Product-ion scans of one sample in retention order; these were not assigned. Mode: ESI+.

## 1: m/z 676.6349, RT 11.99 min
218.096=13; 232.128=6; 236.062=4
336.139=91; 337.161=20; 338.143=2
350.162=58; 351.168=11; 354.166=14
355.245=4; 368.170=7; 449.270=13
450.263=5; 463.254=30; 464.259=6
477.202=2; 491.260=3; 549.247=51
550.262=10; 563.265=100; 564.268=27
565.272=6

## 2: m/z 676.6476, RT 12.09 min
196.093=5; 210.112=2; 218.074=16
232.148=10; 233.084=3; 250.137=4
336.112=82; 337.143=21; 338.158=3
350.153=46; 351.171=15; 354.161=10
368.119=7; 395.182=3; 436.209=2
449.272=13; 450.165=7; 462.868=4
463.259=32; 464.240=11; 549.240=46
550.257=11; 563.294=100; 564.256=28
565.241=3; 614.053=2; 634.022=2

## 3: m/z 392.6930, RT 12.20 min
131.029=19; 133.047=16; 145.099=62
146.085=20; 157.110=17; 158.047=18
159.100=26; 171.166=16; 172.132=100
173.162=36; 174.089=84; 175.085=21
187.125=18; 201.120=27; 213.063=23
215.109=40; 224.076=17; 226.078=17
227.163=21; 229.153=21; 237.187=27
238.172=23; 249.096=34; 251.132=22
252.114=27; 253.111=21; 266.163=22
267.131=58; 268.187=30; 281.158=19
306.107=16; 309.131=34; 363.287=22
373.230=21; 375.237=94; 376.261=22

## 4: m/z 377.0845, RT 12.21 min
128.035=13; 128.973=9; 135.084=8
142.011=19; 144.992=10; 157.095=77
159.101=95; 160.041=7; 171.070=100
183.074=14; 185.081=24; 195.090=19
197.111=38; 199.078=10; 209.096=18
211.093=23; 223.114=36; 225.078=12
235.108=18; 237.109=11; 249.101=60
250.188=32; 251.121=83; 252.056=19
253.135=44; 254.162=19; 277.093=20
291.056=14; 293.137=20; 306.149=10
307.097=8; 310.272=8; 320.272=8
347.197=8; 348.265=22; 359.266=7

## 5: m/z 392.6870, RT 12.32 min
131.086=16; 133.116=17; 135.111=16
144.075=17; 145.122=33; 146.107=15
155.072=15; 157.000=15; 159.067=22
161.183=28; 172.053=77; 173.043=25
174.073=54; 187.085=18; 195.066=32
213.130=17; 226.112=17; 227.070=15
237.103=19; 239.182=22; 249.110=32
250.159=16; 251.105=15; 252.099=32
255.034=18; 266.136=31; 267.136=75
268.168=33; 291.213=15; 295.107=27
305.181=21; 309.200=25; 364.255=21
373.263=27; 374.204=27; 375.229=100

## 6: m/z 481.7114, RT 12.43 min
355.185=100; 356.177=35; 357.150=2
401.398=2; 453.295=41; 463.210=5
464.216=3

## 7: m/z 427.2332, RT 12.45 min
147.123=4; 187.011=4; 227.165=5
229.012=5; 231.140=4; 267.144=6
269.095=6; 271.106=8; 283.158=6
285.162=30; 286.174=6; 299.215=4
301.085=5; 303.076=6; 303.322=5
311.205=5; 313.204=10; 315.059=8
321.163=6; 327.213=6; 339.129=4
340.237=5; 349.371=4; 363.230=7
364.226=4; 379.341=11; 381.329=18
382.218=4; 389.188=5; 391.285=29
392.349=5; 397.249=6; 407.322=21
408.274=21; 409.273=100; 410.301=23

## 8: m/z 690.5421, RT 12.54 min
210.125=3; 218.093=6; 232.091=14
233.140=4; 250.129=4; 336.148=45
337.120=6; 350.173=100; 351.148=16
352.155=5; 354.162=4; 368.178=8
410.220=3; 463.234=17; 464.317=4
477.290=14; 478.211=4; 495.268=2
496.255=2; 524.165=4; 549.447=3
563.256=69; 564.272=24; 577.275=51
578.290=11; 671.249=4; 688.300=19

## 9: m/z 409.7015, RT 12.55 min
173.072=9; 181.158=14; 183.088=12
195.059=15; 197.043=17; 199.135=11
207.119=12; 209.154=35; 221.107=23
223.130=23; 225.028=11; 227.167=12
233.122=11; 235.153=15; 237.097=34
239.117=11; 245.166=16; 249.140=23
250.146=11; 263.080=23; 264.118=16
265.096=91; 266.116=56; 267.144=95
268.125=12; 269.159=15; 283.156=47
284.187=33; 285.087=20; 307.122=14
327.208=20; 390.269=16; 391.252=100
392.287=45; 393.289=28; 394.264=15

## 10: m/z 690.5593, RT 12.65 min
218.141=4; 219.024=3; 232.148=20
233.180=3; 250.143=4; 334.099=3
336.150=54; 337.223=13; 350.166=92
351.199=18; 352.111=3; 354.097=5
368.224=9; 409.186=3; 410.167=24
411.207=6; 451.424=6; 463.235=23
464.251=6; 477.295=16; 481.334=4
549.484=14; 550.395=5; 563.266=93
563.688=3; 564.218=22; 565.231=4
577.207=43; 578.259=9; 609.330=5
653.444=6; 655.294=3; 671.264=10
672.162=3; 672.358=4; 688.297=100

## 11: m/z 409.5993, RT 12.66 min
161.111=16; 169.055=19; 171.117=21
173.138=18; 199.066=16; 201.144=19
207.132=16; 211.132=27; 213.102=14
215.118=18; 225.136=11; 229.120=100
231.135=16; 235.099=10; 237.123=10
239.189=12; 249.134=12; 253.154=10
255.206=12; 263.135=12; 264.101=13
265.105=18; 266.150=26; 267.134=67
281.124=11; 283.207=29; 285.139=15
321.176=16; 327.198=13; 339.133=30
340.185=12; 351.171=19; 381.295=15
391.278=100; 392.275=22; 393.300=29

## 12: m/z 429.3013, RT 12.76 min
137.056=2; 177.117=2; 217.104=3
239.107=3; 257.145=10; 267.178=6
269.154=8; 281.208=4; 283.226=10
285.152=7; 286.124=5; 287.144=9
288.129=3; 295.194=7; 301.250=2
305.200=3; 309.237=5; 311.243=2
313.113=2; 315.208=8; 327.203=4
328.207=3; 341.150=3; 365.219=9
366.319=4; 375.304=3; 381.258=4
383.296=36; 384.219=8; 385.287=3
393.253=54; 394.270=12; 409.276=6
410.292=3; 411.299=100; 412.302=26

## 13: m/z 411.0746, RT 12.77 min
141.110=6; 157.111=6; 169.134=9
171.077=4; 201.126=7; 207.115=5
209.080=5; 213.114=5; 227.156=5
229.147=19; 231.191=5; 239.099=7
241.147=7; 251.035=6; 257.163=10
267.125=19; 269.185=12; 281.261=5
283.148=16; 284.133=5; 285.167=16
287.114=11; 309.191=9; 311.278=8
323.195=10; 335.164=5; 353.308=5
365.271=14; 375.233=13; 381.267=8
383.321=29; 391.290=21; 392.220=6
393.275=100; 394.153=9; 394.352=16

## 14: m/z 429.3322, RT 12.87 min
125.110=3; 205.149=3; 217.216=3
239.121=3; 241.183=3; 255.132=3
257.180=6; 267.157=6; 269.116=5
283.136=9; 285.205=7; 287.148=7
295.182=3; 301.180=5; 309.232=7
310.208=2; 311.214=13; 315.153=7
316.165=4; 327.314=4; 341.265=3
365.323=10; 366.278=5; 375.272=3
382.391=3; 383.282=32; 384.249=4
391.324=7; 393.267=41; 394.278=14
409.275=32; 410.304=19; 411.268=100
412.269=18; 419.288=4; 427.354=4

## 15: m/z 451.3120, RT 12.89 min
149.046=49; 161.096=31; 181.959=32
227.127=26; 239.080=50; 243.049=33
249.204=27; 259.022=26; 281.013=27
283.166=28; 291.199=28; 319.075=38
326.129=32; 332.023=34; 337.135=64
338.325=30; 348.271=25; 364.899=54
373.116=28; 381.176=31; 389.148=39
405.309=46; 407.298=100; 409.200=24
431.234=49; 431.434=24; 432.191=48
433.013=35; 433.357=86; 434.345=90
435.313=95; 440.273=26; 447.398=49
448.747=30; 449.016=33; 449.250=34

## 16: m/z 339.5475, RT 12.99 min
109.103=3; 111.135=3; 113.120=2
135.104=4; 139.118=3; 143.098=4
149.117=5; 157.114=3; 163.084=5
167.117=3; 171.147=3; 177.182=2
181.178=4; 185.103=3; 191.177=5
195.125=5; 199.118=6; 205.190=3
206.143=3; 209.161=4; 213.155=9
219.155=2; 223.203=7; 227.176=9
237.183=5; 241.119=7; 247.189=2
251.254=6; 255.204=12; 265.209=3
268.918=2; 269.189=4; 303.295=42
304.327=12; 321.268=100; 322.271=26

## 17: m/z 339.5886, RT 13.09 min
121.082=2; 125.089=3; 135.111=5
143.159=4; 151.092=2; 155.069=3
157.182=6; 163.088=4; 171.086=6
177.142=6; 185.040=6; 199.166=7
205.206=3; 213.150=4; 219.200=2
223.135=4; 227.231=5; 233.213=3
240.170=2; 241.188=6; 247.167=2
255.232=8; 269.328=6; 279.136=5
303.319=32; 304.180=4; 321.286=100
322.269=11

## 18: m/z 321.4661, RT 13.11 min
107.016=4; 109.061=14; 111.053=3
113.022=3; 121.056=3; 123.084=6
135.128=12; 137.022=4; 139.085=7
149.075=6; 150.996=5; 162.086=7
163.100=10; 169.116=3; 177.133=3
178.959=2; 205.088=4; 219.248=3
225.168=6; 233.109=4; 247.156=6
261.064=3; 277.261=4; 290.026=9
293.240=3; 303.267=100; 304.265=6

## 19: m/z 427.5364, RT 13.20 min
123.109=7; 147.194=11; 180.991=9
191.060=18; 191.920=7; 197.178=6
213.074=8; 219.054=7; 241.033=7
243.113=9; 247.078=7; 255.090=7
257.063=9; 258.163=9; 265.073=10
267.155=30; 268.102=11; 281.165=9
285.054=8; 286.297=10; 301.133=8
303.196=11; 309.193=12; 310.109=8
339.260=16; 340.349=7; 357.176=6
363.146=7; 381.300=18; 391.264=26
392.231=12; 399.353=14; 408.280=15
409.253=100; 410.314=30; 411.338=20

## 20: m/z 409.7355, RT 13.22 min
125.120=20; 171.076=20; 173.134=16
191.083=26; 201.079=27; 213.086=25
215.107=19; 217.170=16; 223.100=15
225.086=18; 227.124=15; 228.134=15
239.099=29; 243.090=25; 249.216=20
255.097=15; 256.029=22; 257.166=15
265.057=24; 266.157=28; 267.088=61
268.142=46; 269.156=38; 279.151=16
283.123=58; 284.147=61; 285.147=31
308.214=17; 323.260=18; 351.296=15
365.240=18; 366.280=56; 367.292=20
390.358=20; 391.241=100; 393.248=69

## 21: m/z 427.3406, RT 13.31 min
125.103=7; 149.127=5; 189.107=4
209.148=4; 215.226=4; 225.117=5
231.080=4; 239.209=4; 243.104=5
255.148=14; 257.170=6; 265.125=5
267.126=5; 281.114=5; 283.147=20
284.164=6; 285.188=22; 295.168=4
299.121=9; 300.204=6; 301.132=13
303.127=20; 309.235=9; 313.244=20
325.152=5; 327.229=7; 339.233=6
379.273=11; 381.243=15; 391.341=14
399.240=5; 407.300=23; 408.280=14
409.261=100; 410.286=29; 411.260=4

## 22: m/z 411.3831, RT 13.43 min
173.111=22; 199.109=15; 201.093=21
211.174=19; 213.156=18; 219.142=14
225.103=17; 227.091=16; 235.103=15
239.195=14; 245.169=30; 251.139=20
253.120=17; 267.139=68; 268.176=15
269.206=37; 271.151=14; 285.173=73
286.138=14; 287.135=75; 288.155=19
291.173=22; 295.194=14; 299.172=14
301.234=14; 309.170=14; 315.227=37
323.142=19; 327.177=20; 329.222=28
341.201=55; 351.303=15; 375.305=30
391.317=21; 393.266=100; 394.275=32

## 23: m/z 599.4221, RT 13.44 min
272.178=23; 288.991=23; 295.032=31
331.100=71; 353.061=26; 379.209=23
382.303=31; 394.928=27; 406.210=23
421.022=24; 423.229=26; 435.240=78
436.233=29; 455.298=28; 467.241=46
467.681=23; 472.292=38; 491.116=31
493.220=26; 508.373=29; 511.238=32
519.084=23; 520.209=26; 537.306=82
539.297=32; 541.367=29; 552.260=29
555.289=100; 564.246=52; 565.299=26
577.085=28; 579.420=41; 580.289=35
581.239=99; 582.019=41; 583.383=31

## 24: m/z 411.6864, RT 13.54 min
149.124=7; 159.125=7; 171.126=8
172.145=9; 173.062=17; 175.061=7
187.105=11; 191.083=12; 199.118=7
201.101=7; 213.105=7; 215.085=8
227.139=14; 229.097=8; 239.131=7
243.136=10; 251.192=8; 253.264=7
267.182=15; 269.185=37; 271.092=11
285.173=46; 286.125=12; 287.148=33
295.182=10; 315.184=9; 323.113=8
327.180=12; 341.183=17; 353.271=31
375.250=9; 383.336=7; 392.223=9
393.254=76; 394.269=12; 395.280=100

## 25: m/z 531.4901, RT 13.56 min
175.095=2; 195.055=36; 196.005=6
233.064=11; 251.055=100; 252.113=12
253.125=2; 337.177=5; 338.288=5
359.252=7; 360.208=2; 512.297=2
513.312=19; 514.261=8; 515.352=2
529.291=5

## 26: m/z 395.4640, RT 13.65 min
185.151=6; 197.084=4; 199.120=8
211.133=4; 213.163=3; 215.202=4
223.093=3; 225.151=3; 227.173=4
237.120=7; 241.099=13; 251.160=34
252.172=6; 253.162=7; 254.154=3
255.128=4; 267.203=5; 269.211=32
270.119=4; 271.151=12; 279.163=3
283.190=7; 293.161=31; 294.164=11
295.219=4; 297.177=7; 299.279=3
307.188=17; 311.194=100; 312.189=19
325.224=19; 326.221=5; 335.331=6
337.254=4; 377.281=75; 378.303=29

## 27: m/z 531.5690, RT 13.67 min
173.074=5; 174.974=3; 177.151=3
195.049=14; 196.115=2; 201.196=5
204.898=2; 206.087=3; 233.074=26
245.053=3; 251.085=100; 252.141=13
273.041=2; 298.323=2; 309.208=3
337.409=5; 338.307=4; 349.205=3
359.162=3; 369.433=3; 375.147=2
411.297=3; 442.259=3; 475.218=3
487.448=4; 491.271=5; 495.271=4
496.431=4; 497.354=4; 512.145=4
513.056=4; 513.317=22; 514.331=14
514.745=3; 515.304=5; 529.382=49

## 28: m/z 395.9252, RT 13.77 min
125.081=5; 185.101=5; 201.167=5
209.076=5; 211.222=6; 213.071=6
215.072=6; 217.085=5; 227.161=6
237.095=7; 241.122=16; 251.128=29
252.174=9; 253.167=17; 265.180=8
267.229=7; 269.187=33; 270.223=5
271.189=25; 283.191=6; 293.140=31
294.176=16; 297.201=9; 307.212=37
308.278=11; 311.184=100; 312.273=28
325.219=32; 326.183=6; 335.241=9
337.284=8; 339.200=7; 351.139=5
377.273=93; 378.267=20; 379.262=7

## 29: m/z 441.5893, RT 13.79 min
129.062=20; 135.057=53; 145.113=25
147.072=26; 149.101=56; 163.182=58
164.143=18; 173.059=21; 173.960=26
175.081=25; 177.100=17; 186.993=23
189.064=79; 191.167=36; 205.149=39
213.270=26; 215.099=81; 217.260=20
227.102=50; 233.123=35; 235.046=47
243.121=25; 260.161=21; 261.175=33
269.171=18; 273.272=35; 285.175=36
287.211=80; 313.196=17; 329.039=30
386.178=18; 396.363=34; 405.253=37
407.388=30; 423.392=100; 424.374=44

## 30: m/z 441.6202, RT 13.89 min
139.156=13; 145.056=20; 149.151=26
173.066=13; 174.972=15; 177.088=31
184.054=25; 187.016=30; 191.161=22
217.061=16; 229.056=22; 233.143=32
235.051=30; 237.084=17; 240.210=13
243.147=18; 244.086=26; 247.138=13
255.142=22; 259.202=18; 285.080=15
287.173=22; 293.116=19; 295.142=31
310.241=14; 331.027=14; 383.196=17
395.117=19; 405.380=24; 407.338=23
411.162=23; 412.653=14; 422.435=40
423.321=100; 424.193=41; 424.339=15

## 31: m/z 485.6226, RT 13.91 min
201.129=24; 209.022=26; 226.977=25
228.202=28; 246.090=42; 255.217=45
256.295=66; 257.183=43; 283.244=50
305.077=29; 311.299=29; 313.185=38
318.058=28; 330.134=38; 335.022=32
356.928=26; 367.181=20; 392.272=20
394.414=83; 407.427=20; 412.178=23
412.773=27; 426.362=25; 436.114=21
441.186=31; 442.709=22; 443.229=33
449.279=32; 466.350=100; 467.082=39
467.303=54; 468.184=33; 468.396=21
469.259=49; 470.186=29; 483.405=22

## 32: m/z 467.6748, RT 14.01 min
189.115=17; 191.108=36; 198.147=16
200.115=16; 203.137=20; 207.053=24
229.082=21; 234.084=16; 259.078=20
283.152=50; 294.084=13; 308.305=15
322.147=14; 329.022=17; 333.084=18
351.209=14; 353.336=24; 370.337=15
386.303=15; 392.334=18; 411.264=28
421.320=29; 422.117=19; 423.129=23
427.150=38; 429.058=14; 447.286=19
448.338=100; 449.364=44; 450.188=27
450.894=21; 451.308=55; 452.355=14
458.103=44; 462.141=18; 465.116=24

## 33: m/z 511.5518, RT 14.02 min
177.201=25; 213.092=32; 233.865=26
255.159=52; 256.249=22; 273.034=40
283.162=36; 295.023=42; 303.166=20
327.189=24; 335.112=22; 339.084=22
343.118=38; 346.272=23; 363.397=35
375.053=56; 378.444=22; 406.960=21
419.345=30; 439.023=21; 447.192=30
450.207=36; 465.403=23; 467.228=72
470.087=22; 476.275=28; 477.463=100
485.096=21; 491.298=26; 492.288=31
493.182=37; 493.529=79; 494.470=44
495.120=23; 495.377=45; 507.306=25

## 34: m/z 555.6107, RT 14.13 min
175.206=12; 213.053=20; 233.111=19
255.172=12; 273.040=100; 273.994=42
298.290=19; 327.234=12; 355.153=15
365.085=14; 370.366=18; 385.171=18
395.380=19; 399.084=12; 405.169=12
411.079=13; 413.331=12; 427.253=10
449.235=15; 478.359=13; 491.286=17
499.418=11; 508.117=15; 509.076=21
509.320=42; 510.449=23; 511.338=23
512.178=13; 520.396=20; 523.334=10
526.053=13; 536.054=15; 536.449=30
537.201=53; 538.403=56; 539.309=22

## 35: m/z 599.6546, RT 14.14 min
265.272=4; 282.250=4; 283.116=3
295.147=3; 300.323=3; 314.058=3
319.149=2; 337.237=4; 342.209=5
343.207=3; 423.120=2; 448.272=2
461.311=2; 467.421=2; 472.283=3
483.340=2; 493.272=4; 503.423=3
509.678=3; 510.553=3; 511.212=3
534.618=3; 537.130=3; 538.354=3
539.639=3; 540.229=3; 553.425=2
555.272=12; 564.451=10; 564.725=3
565.434=8; 580.386=8; 581.158=2
581.373=3; 582.496=100; 583.453=27

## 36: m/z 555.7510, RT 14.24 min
166.959=6; 221.084=7; 231.022=6
247.022=7; 251.084=8; 265.179=12
273.071=100; 274.026=34; 283.201=11
298.362=13; 299.273=11; 300.053=7
327.183=10; 367.200=10; 388.866=16
405.181=8; 426.209=7; 468.197=6
474.178=11; 483.555=13; 491.239=14
492.681=8; 498.085=8; 507.584=9
509.240=9; 511.107=17; 511.334=21
512.143=10; 519.485=8; 521.389=12
522.085=12; 536.339=6; 537.107=9
537.347=27; 538.331=14; 539.580=14

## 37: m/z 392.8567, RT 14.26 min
113.109=13; 149.008=100; 149.978=8
167.004=18; 173.045=7; 197.097=3
199.079=6; 213.137=5; 227.140=3
249.113=6; 251.140=9; 253.097=3
255.191=4; 260.160=8; 263.132=4
265.095=7; 266.045=3; 267.145=9
268.129=51; 269.122=15; 279.043=56
279.759=6; 280.033=8; 281.113=6
289.120=3; 291.163=5; 295.328=3
304.119=3; 307.141=3; 309.138=5
323.158=3; 335.264=7; 363.304=3
373.247=3; 375.293=8; 376.267=4

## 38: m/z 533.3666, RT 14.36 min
173.146=6; 189.022=7; 195.102=13
199.108=6; 205.083=6; 215.089=6
233.042=35; 251.046=100; 252.183=13
255.009=11; 255.203=9; 315.199=6
349.129=20; 357.148=7; 364.994=11
394.367=6; 432.316=9; 433.174=12
461.265=11; 462.386=9; 471.195=6
474.446=8; 475.229=14; 487.218=12
489.258=46; 491.384=7; 493.337=7
495.285=10; 497.341=9; 513.343=6
514.186=15; 514.496=8; 514.984=16
515.320=27; 516.375=15; 531.359=80

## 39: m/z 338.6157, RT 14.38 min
109.085=7; 111.145=3; 114.061=3
121.084=8; 123.102=4; 125.118=5
134.987=5; 135.176=3; 139.061=4
149.097=7; 153.068=3; 163.129=11
167.142=6; 170.140=4; 177.154=12
178.161=4; 181.168=6; 191.121=4
198.145=5; 205.121=6; 209.126=4
212.218=4; 221.100=3; 226.147=3
233.030=3; 240.159=5; 247.202=4
251.177=3; 268.213=4; 282.277=3
283.202=3; 296.206=4; 303.297=94
304.261=23; 321.290=100; 322.314=17

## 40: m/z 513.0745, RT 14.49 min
223.018=4; 240.226=26; 241.276=4
261.178=2; 268.328=3; 280.156=3
321.349=2; 327.190=6; 333.178=2
343.724=3; 379.278=3; 423.518=36
432.147=6; 453.116=2; 454.333=5
467.280=7; 468.214=2; 477.351=8
494.265=4; 495.360=7; 496.298=5
503.795=2; 511.198=100

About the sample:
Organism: Fungi
Acquired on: amaZon X
Preparation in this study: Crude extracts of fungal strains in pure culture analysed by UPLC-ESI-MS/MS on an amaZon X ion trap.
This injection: material: crude extract of pure fungal culture; method: UPLC-ESI-MS/MS, amaZon X; setting: root endosphere isolate
Study: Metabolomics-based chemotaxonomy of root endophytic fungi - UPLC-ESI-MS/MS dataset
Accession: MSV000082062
